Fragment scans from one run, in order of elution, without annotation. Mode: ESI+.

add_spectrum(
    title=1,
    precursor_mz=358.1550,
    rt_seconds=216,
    ions=[(80.9462, 3), (126.9590, 2), (140.0723, 3), (191.0587, 1), (197.1049, 1), (212.7723, 2), (214.0914, 3), (221.0688, 2), (222.8568, 2), (222.8870, 1), (225.1161, 1), (231.0871, 3), (232.9668, 3), (234.1088, 2), (237.1053, 1), (245.1028, 4), (249.8615, 3), (253.1199, 4), (255.0512, 5), (257.1040, 2), (263.9711, 2), (265.0762, 2), (283.1264, 7), (288.8946, 2), (293.9879, 2), (294.1497, 2), (294.8237, 2), (314.1688, 10), (315.1689, 3), (325.0639, 2), (336.9925, 2), (340.1130, 2), (340.1456, 17), (341.1402, 2), (342.9618, 2), (358.1566, 100)]
)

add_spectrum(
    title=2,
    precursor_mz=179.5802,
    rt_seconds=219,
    ions=[(84.0897, 39), (96.0808, 100), (137.0943, 68), (139.0908, 58), (148.9772, 61), (171.0741, 68)]
)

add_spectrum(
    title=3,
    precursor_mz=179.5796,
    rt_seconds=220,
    ions=[(133.1014, 71), (135.0826, 65), (171.0729, 100)]
)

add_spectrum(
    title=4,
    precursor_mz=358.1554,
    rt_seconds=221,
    ions=[(96.0787, 4), (99.0406, 2), (126.9818, 2), (168.0687, 3), (170.0372, 1), (172.0595, 2), (189.0820, 2), (202.0668, 2), (215.0203, 2), (217.0835, 2), (221.0111, 3), (222.9224, 2), (225.0394, 3), (231.0867, 4), (232.9173, 2), (235.0887, 2), (238.1017, 2), (240.0819, 2), (242.0863, 1), (243.0636, 4), (245.1085, 2), (248.0015, 2), (255.0527, 3), (256.0673, 3), (258.1158, 2), (271.1336, 3), (275.0345, 3), (281.1031, 2), (283.1206, 14), (314.1732, 10), (315.1675, 3), (320.9029, 1), (340.1431, 13), (340.1896, 3), (353.0498, 2), (358.1561, 100)]
)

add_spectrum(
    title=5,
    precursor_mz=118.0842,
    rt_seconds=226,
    ions=[(80.9440, 6), (106.9963, 12), (107.0234, 10), (113.9621, 6), (118.0844, 100)]
)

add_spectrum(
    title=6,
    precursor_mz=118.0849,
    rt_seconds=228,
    ions=[(76.9270, 12), (87.0026, 8), (118.0845, 100)]
)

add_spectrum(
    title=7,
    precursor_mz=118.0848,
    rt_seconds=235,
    ions=[(76.0185, 15), (99.0434, 5), (118.0843, 100)]
)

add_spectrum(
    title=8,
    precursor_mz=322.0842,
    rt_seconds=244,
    ions=[(108.9400, 5), (129.0749, 6), (162.0521, 5), (168.0656, 19), (169.0730, 11), (181.0718, 4), (182.0807, 11), (183.0495, 7), (183.0888, 14), (184.0961, 12), (190.8485, 3), (195.1296, 4), (201.0342, 7), (203.0554, 5), (204.8371, 5), (205.0362, 4), (207.0373, 4), (219.0541, 14), (230.0442, 3), (247.0607, 5), (248.0566, 6), (262.0549, 7), (290.0627, 49), (291.0565, 8), (292.0639, 4), (293.2376, 4), (322.0858, 100)]
)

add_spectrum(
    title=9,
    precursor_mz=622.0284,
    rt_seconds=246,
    ions=[(129.0581, 6), (208.8569, 4), (245.9339, 4), (249.9911, 6), (264.9081, 4), (265.9189, 10), (265.9461, 5), (269.9052, 4), (269.9345, 10), (285.9545, 7), (310.9973, 12), (316.9379, 5), (320.1517, 6), (332.9358, 5), (338.8338, 5), (345.1113, 9), (349.9659, 7), (365.7771, 4), (394.9487, 5), (396.9868, 7), (425.0471, 7), (428.7494, 6), (434.9723, 5), (465.8525, 5), (479.8302, 7), (487.8697, 6), (489.8054, 5), (497.0595, 10), (540.0026, 10), (552.7838, 4), (558.0504, 8), (568.0307, 6), (584.9573, 6), (589.7509, 6), (606.8521, 10), (622.0292, 100)]
)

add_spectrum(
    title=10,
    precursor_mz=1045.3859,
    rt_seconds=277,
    ions=[(168.0672, 4), (183.0898, 9), (264.0792, 100), (265.0813, 14), (266.0767, 5), (290.0581, 17), (349.1320, 83), (350.1349, 16), (351.1296, 4)]
)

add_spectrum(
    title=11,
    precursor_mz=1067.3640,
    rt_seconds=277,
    ions=[(264.0787, 21), (265.0860, 5), (286.0625, 26), (287.0682, 4), (290.0582, 6), (312.0388, 38), (313.0452, 6), (349.1328, 18), (371.1142, 100), (372.1162, 17), (373.1146, 5), (393.0965, 10), (405.0872, 5), (423.1008, 5), (735.2053, 5), (741.2222, 4)]
)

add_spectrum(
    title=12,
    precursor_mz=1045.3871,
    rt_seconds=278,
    ions=[(168.0672, 4), (183.0908, 8), (264.0795, 100), (265.0821, 16), (266.0779, 6), (290.0593, 21), (349.1324, 85), (350.1347, 17), (351.1308, 4)]
)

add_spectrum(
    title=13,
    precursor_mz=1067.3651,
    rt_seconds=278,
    ions=[(264.0795, 23), (265.0789, 5), (286.0602, 33), (290.0588, 4), (312.0430, 35), (313.0438, 5), (349.1321, 28), (371.1134, 100), (372.1157, 19), (373.1086, 5), (405.0976, 3), (423.1027, 4)]
)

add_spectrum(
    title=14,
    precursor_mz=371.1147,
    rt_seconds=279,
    ions=[(140.9841, 4), (149.0952, 5), (151.0949, 4), (207.0998, 4), (209.0488, 4), (216.8941, 6), (269.0317, 7), (286.0641, 71), (288.0539, 6), (289.0697, 5), (304.9577, 4), (312.0416, 100), (312.7806, 5), (313.0137, 6), (313.0480, 10), (314.0481, 8), (330.0366, 6), (330.0598, 11), (338.0512, 4), (345.9982, 5), (349.0861, 5), (353.0801, 5), (354.0700, 3), (365.8812, 4), (371.1162, 83)]
)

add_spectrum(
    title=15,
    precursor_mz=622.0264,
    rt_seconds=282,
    ions=[(158.1259, 9), (167.0524, 14), (237.0347, 7), (245.9303, 11), (261.9415, 7), (264.0697, 13), (264.0830, 15), (267.1045, 7), (269.0327, 7), (270.8768, 7), (286.9329, 17), (287.9448, 8), (291.9432, 9), (308.0426, 7), (312.0367, 7), (324.1640, 8), (349.1342, 26), (354.7821, 11), (371.0924, 7), (371.1215, 10), (393.0904, 8), (409.8766, 10), (457.8548, 9), (468.8784, 9), (477.9915, 9), (484.9050, 8), (493.9983, 10), (501.8928, 20), (518.7645, 12), (546.6102, 7), (575.0039, 9), (604.0242, 8), (605.0112, 8), (614.9631, 10), (620.1988, 8), (622.0287, 100)]
)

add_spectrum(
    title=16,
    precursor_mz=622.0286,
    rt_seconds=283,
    ions=[(103.0566, 5), (125.0257, 4), (164.9590, 12), (174.0825, 4), (182.9681, 4), (189.9429, 7), (202.8400, 4), (203.9669, 5), (214.9935, 5), (246.9206, 6), (247.9422, 6), (248.9179, 4), (249.0924, 6), (249.9530, 5), (250.9180, 4), (254.9167, 4), (257.9377, 7), (267.9297, 4), (269.9408, 6), (275.1663, 5), (282.9091, 4), (290.9499, 5), (306.8721, 5), (312.0412, 5), (321.0417, 7), (336.9676, 4), (337.8737, 7), (349.1338, 6), (371.0712, 5), (374.9426, 5), (424.8147, 5), (457.9639, 5), (481.1067, 5), (558.0193, 7), (598.9736, 5), (622.0269, 100)]
)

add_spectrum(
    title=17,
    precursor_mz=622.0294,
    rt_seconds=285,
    ions=[(80.9467, 7), (82.9435, 8), (143.0292, 9), (158.1116, 9), (167.9291, 10), (173.0787, 7), (177.1010, 5), (195.0592, 6), (204.9782, 11), (228.9796, 10), (235.1367, 8), (243.8787, 7), (245.9449, 5), (246.9194, 7), (247.0516, 7), (264.0801, 16), (289.9655, 9), (290.9356, 8), (311.9389, 7), (324.8151, 6), (355.8842, 5), (364.8434, 6), (365.7564, 6), (369.9767, 5), (371.1159, 5), (391.0906, 5), (408.0883, 5), (411.9783, 6), (430.9795, 9), (457.9768, 5), (534.9461, 7), (546.8406, 8), (551.9507, 8), (560.0433, 6), (620.3608, 6), (622.0306, 100)]
)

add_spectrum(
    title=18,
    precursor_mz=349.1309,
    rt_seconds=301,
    ions=[(125.0131, 3), (168.0679, 15), (181.0703, 3), (182.0806, 5), (183.0914, 33), (219.0605, 6), (230.0497, 3), (247.0528, 7), (264.0783, 100), (265.0836, 18), (290.0552, 17), (290.9507, 6), (349.1310, 25)]
)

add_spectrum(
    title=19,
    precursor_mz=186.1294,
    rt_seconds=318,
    ions=[(80.9945, 5), (84.9577, 8), (117.9338, 8), (118.9422, 16), (123.0623, 7), (127.0758, 7), (127.0920, 9), (128.0968, 7), (145.0695, 7), (145.0984, 14), (149.1339, 8), (151.9623, 6), (159.9625, 6), (162.0083, 6), (163.1144, 100), (164.1126, 20), (165.1178, 7), (179.9828, 8), (181.1244, 8), (186.1262, 31)]
)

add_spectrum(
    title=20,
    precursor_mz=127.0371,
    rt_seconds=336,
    ions=[(84.9559, 7), (102.9694, 8), (109.0281, 6), (127.0380, 100)]
)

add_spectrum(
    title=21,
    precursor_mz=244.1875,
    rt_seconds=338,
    ions=[(81.0720, 11), (150.9620, 6), (163.1534, 7), (169.0547, 8), (183.0524, 6), (198.1768, 11), (201.0532, 8), (203.0218, 8), (211.0144, 13), (222.0007, 13), (222.0604, 8), (226.1365, 10), (226.1786, 100), (226.2198, 6), (227.0672, 11), (227.1821, 11), (233.9167, 10), (244.1845, 15)]
)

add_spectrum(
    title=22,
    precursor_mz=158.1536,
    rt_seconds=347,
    ions=[(102.0894, 5), (140.0031, 9), (140.0393, 11), (140.1055, 8), (141.9548, 7), (158.1504, 100)]
)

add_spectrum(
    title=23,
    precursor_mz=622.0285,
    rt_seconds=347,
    ions=[(125.0445, 7), (150.8890, 5), (191.9530, 5), (203.0485, 7), (247.9320, 6), (248.9059, 7), (249.8993, 5), (254.9433, 4), (259.9923, 4), (265.9346, 3), (269.9372, 4), (274.9212, 5), (277.9259, 5), (280.9917, 9), (331.9551, 4), (345.0938, 5), (351.9609, 4), (396.7328, 5), (400.8716, 6), (414.7693, 7), (414.9593, 5), (415.9646, 4), (426.9536, 4), (435.9429, 5), (444.7921, 5), (456.0106, 5), (459.7492, 7), (475.9833, 6), (477.1568, 4), (539.9892, 20), (558.0170, 10), (622.0272, 100)]
)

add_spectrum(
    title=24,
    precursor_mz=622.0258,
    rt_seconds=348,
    ions=[(125.9934, 5), (152.0403, 6), (152.8951, 8), (165.9420, 6), (209.9717, 7), (247.9400, 8), (247.9977, 7), (248.0955, 6), (251.0432, 12), (266.0070, 8), (267.9394, 5), (271.9341, 7), (274.9406, 8), (282.8738, 6), (284.0261, 5), (288.9656, 10), (307.9330, 5), (332.9335, 5), (351.9481, 8), (373.9083, 9), (373.9678, 6), (413.9689, 5), (415.8873, 7), (449.8734, 6), (475.9753, 6), (476.0081, 7), (477.9882, 17), (478.9527, 7), (483.0008, 5), (503.2220, 6), (524.7932, 5), (524.8526, 5), (558.0294, 12), (559.8885, 5), (597.8171, 6), (622.0284, 100)]
)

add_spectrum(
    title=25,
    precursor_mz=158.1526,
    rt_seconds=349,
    ions=[(98.9784, 6), (99.0424, 9), (106.9862, 5), (116.9738, 13), (125.0031, 8), (133.9767, 5), (135.9437, 6), (137.0417, 8), (139.0636, 5), (158.1513, 100)]
)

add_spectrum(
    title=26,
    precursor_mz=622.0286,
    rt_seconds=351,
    ions=[(82.9425, 6), (167.9364, 15), (167.9721, 5), (176.8911, 5), (204.9710, 9), (209.9436, 6), (212.9156, 5), (227.9253, 4), (230.8998, 7), (235.9780, 4), (241.9281, 4), (248.7937, 5), (265.1341, 6), (267.9947, 4), (283.1721, 6), (284.9543, 6), (285.9475, 4), (289.9414, 4), (307.9457, 5), (334.9335, 7), (366.9555, 5), (373.0043, 5), (393.9606, 4), (426.8756, 6), (455.9904, 4), (457.9688, 4), (468.7888, 4), (535.0897, 6), (539.1682, 7), (540.0848, 6), (544.8857, 5), (550.8990, 7), (552.8318, 5), (558.9459, 5), (564.8278, 8), (622.0238, 100)]
)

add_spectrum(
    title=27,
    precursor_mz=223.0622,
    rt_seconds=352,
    ions=[(177.0285, 22), (180.9856, 21), (182.9683, 23), (185.9910, 23), (204.8363, 20), (207.0275, 65), (207.1571, 22), (209.0149, 47), (223.0640, 100)]
)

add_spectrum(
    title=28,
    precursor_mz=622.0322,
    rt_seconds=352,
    ions=[(80.9365, 7), (132.9944, 18), (145.9944, 11), (198.8580, 8), (224.9785, 10), (245.9406, 8), (264.9222, 9), (288.9942, 7), (290.0111, 11), (291.9261, 6), (304.8430, 9), (309.9306, 11), (310.0117, 5), (392.7668, 7), (393.9735, 12), (413.9713, 18), (415.9595, 19), (424.9452, 8), (437.2037, 8), (446.8387, 9), (464.6631, 8), (476.0025, 7), (477.9857, 6), (503.8470, 7), (510.8247, 8), (517.9982, 7), (534.7150, 13), (539.6270, 7), (540.0275, 10), (541.0002, 7), (558.0201, 9), (573.9604, 12), (576.9539, 6), (598.6007, 6), (616.9263, 8), (622.0269, 100)]
)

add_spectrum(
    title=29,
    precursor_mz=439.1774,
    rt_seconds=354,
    ions=[(125.9873, 4), (157.0074, 3), (181.0701, 4), (200.0903, 5), (225.1445, 5), (234.8507, 4), (242.0949, 4), (258.1107, 4), (273.1406, 25), (274.1437, 11), (285.1381, 5), (288.1290, 3), (289.1339, 5), (291.1402, 4), (321.0955, 4), (353.0135, 3), (353.8920, 4), (354.1254, 100), (355.1257, 22), (356.1232, 10), (356.8925, 3), (371.8687, 4), (380.1015, 17), (381.1146, 9), (382.0993, 8), (390.8824, 4), (405.0129, 3), (414.8958, 5), (439.1813, 43)]
)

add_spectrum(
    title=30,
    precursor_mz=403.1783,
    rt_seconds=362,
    ions=[(125.0172, 3), (168.0659, 7), (183.0898, 5), (184.0953, 3), (264.0777, 100), (265.0781, 4), (265.2587, 3), (290.0569, 21), (291.0610, 3), (366.2425, 3), (368.7704, 3), (403.1813, 26)]
)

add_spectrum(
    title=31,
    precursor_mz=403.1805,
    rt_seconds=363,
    ions=[(125.0154, 6), (153.1052, 6), (169.0670, 6), (176.0501, 7), (183.0299, 13), (183.0804, 8), (183.0944, 10), (184.9892, 6), (185.0594, 9), (187.1016, 7), (197.1220, 9), (202.9992, 6), (215.0354, 6), (219.0600, 6), (230.0545, 5), (247.0534, 10), (248.9145, 6), (264.0798, 100), (265.0816, 27), (267.2280, 4), (290.0574, 15), (332.8768, 7), (339.8962, 4), (344.8283, 6), (345.0336, 4), (345.1115, 12), (347.9936, 7), (360.9716, 6), (395.0475, 5), (401.2211, 6), (403.1825, 25)]
)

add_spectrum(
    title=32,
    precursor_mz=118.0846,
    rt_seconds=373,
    ions=[(76.9257, 6), (112.0045, 11), (118.0854, 100)]
)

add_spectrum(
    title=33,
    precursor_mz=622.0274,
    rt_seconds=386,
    ions=[(143.9583, 3), (167.9347, 3), (182.9971, 4), (243.9460, 4), (250.9119, 7), (265.9432, 3), (286.9574, 7), (287.9378, 2), (287.9643, 4), (295.0730, 3), (327.9597, 5), (354.9392, 4), (360.8159, 3), (371.0017, 4), (374.9485, 3), (394.0102, 3), (399.3880, 3), (432.9691, 3), (435.8504, 2), (439.9135, 4), (458.8936, 3), (462.9900, 3), (464.2134, 4), (468.9722, 3), (475.9856, 4), (477.9972, 12), (478.9724, 3), (512.9998, 5), (518.7115, 2), (532.8732, 3), (541.0066, 3), (558.0181, 14), (579.0312, 3), (588.3666, 6), (618.8156, 4), (622.0235, 100)]
)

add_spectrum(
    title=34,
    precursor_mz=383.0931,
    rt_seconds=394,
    ions=[(154.0681, 3), (158.9800, 3), (181.0736, 16), (182.0802, 10), (183.0805, 4), (202.0266, 4), (217.0530, 9), (219.0522, 5), (232.0386, 4), (246.0472, 3), (264.0116, 3), (298.0415, 100), (299.0439, 18), (300.0366, 26), (324.0187, 12), (324.0563, 3), (326.0293, 3), (383.0938, 16)]
)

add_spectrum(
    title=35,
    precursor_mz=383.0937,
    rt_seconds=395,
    ions=[(158.9745, 3), (181.0736, 7), (182.0821, 7), (202.0310, 4), (217.0513, 8), (298.0409, 100), (299.0428, 14), (300.0379, 31), (324.0193, 13), (383.0934, 23)]
)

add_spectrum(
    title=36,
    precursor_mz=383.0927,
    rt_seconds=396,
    ions=[(158.9748, 6), (181.0744, 6), (182.0815, 5), (202.0283, 4), (217.0494, 8), (219.0501, 3), (298.0403, 100), (299.0458, 15), (300.0378, 23), (301.0376, 4), (324.0203, 13), (383.0936, 19)]
)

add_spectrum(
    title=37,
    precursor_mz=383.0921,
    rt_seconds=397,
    ions=[(158.9755, 5), (181.0738, 9), (182.0815, 4), (202.0265, 4), (217.0503, 9), (298.0399, 100), (299.0417, 11), (300.0377, 31), (301.0438, 5), (324.0164, 8), (326.0161, 5), (383.0951, 20)]
)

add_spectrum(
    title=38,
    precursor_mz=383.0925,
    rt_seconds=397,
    ions=[(160.9701, 4), (173.9850, 3), (179.0589, 4), (181.0776, 4), (182.0827, 5), (200.0381, 3), (202.0273, 5), (217.0522, 14), (218.0551, 4), (233.0213, 3), (233.0493, 3), (236.0124, 3), (253.0171, 6), (264.0152, 4), (283.0146, 4), (298.0399, 100), (299.0429, 15), (300.0383, 43), (301.0428, 4), (324.0211, 11), (325.9934, 3), (326.0200, 9), (383.0953, 28)]
)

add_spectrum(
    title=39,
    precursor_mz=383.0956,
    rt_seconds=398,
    ions=[(115.0069, 3), (121.0991, 4), (123.1170, 5), (138.9014, 3), (145.0149, 3), (154.0598, 4), (158.9780, 3), (181.0751, 11), (181.1003, 4), (183.0856, 6), (217.0531, 9), (219.0493, 6), (234.0484, 4), (246.0446, 9), (253.0163, 4), (254.0194, 6), (262.9266, 6), (298.0385, 100), (299.0518, 15), (300.0332, 21), (301.9249, 4), (307.9983, 3), (325.0928, 3), (326.0193, 5), (350.1198, 3), (353.0254, 5)]
)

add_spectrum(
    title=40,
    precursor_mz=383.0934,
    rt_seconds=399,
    ions=[(160.9879, 3), (181.0780, 6), (182.0798, 4), (199.0631, 4), (202.0289, 5), (215.0429, 6), (216.9210, 3), (217.0505, 10), (243.9205, 3), (263.0045, 6), (280.9894, 3), (298.0390, 100), (299.0454, 11), (300.0407, 11), (310.7574, 3), (324.0241, 7), (326.0028, 5), (364.9283, 4), (365.0240, 4), (383.0975, 8)]
)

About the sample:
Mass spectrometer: maXis
Study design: Standards and controls accompanying a study of the metabolome of Belizean sediment. The runs include pure compound standards, a resin blank and sediment extracts made with different solvents.
Run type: standard
Material: torsemide
Method: maXis
Data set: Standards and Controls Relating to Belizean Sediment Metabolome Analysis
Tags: Sediment metabolome
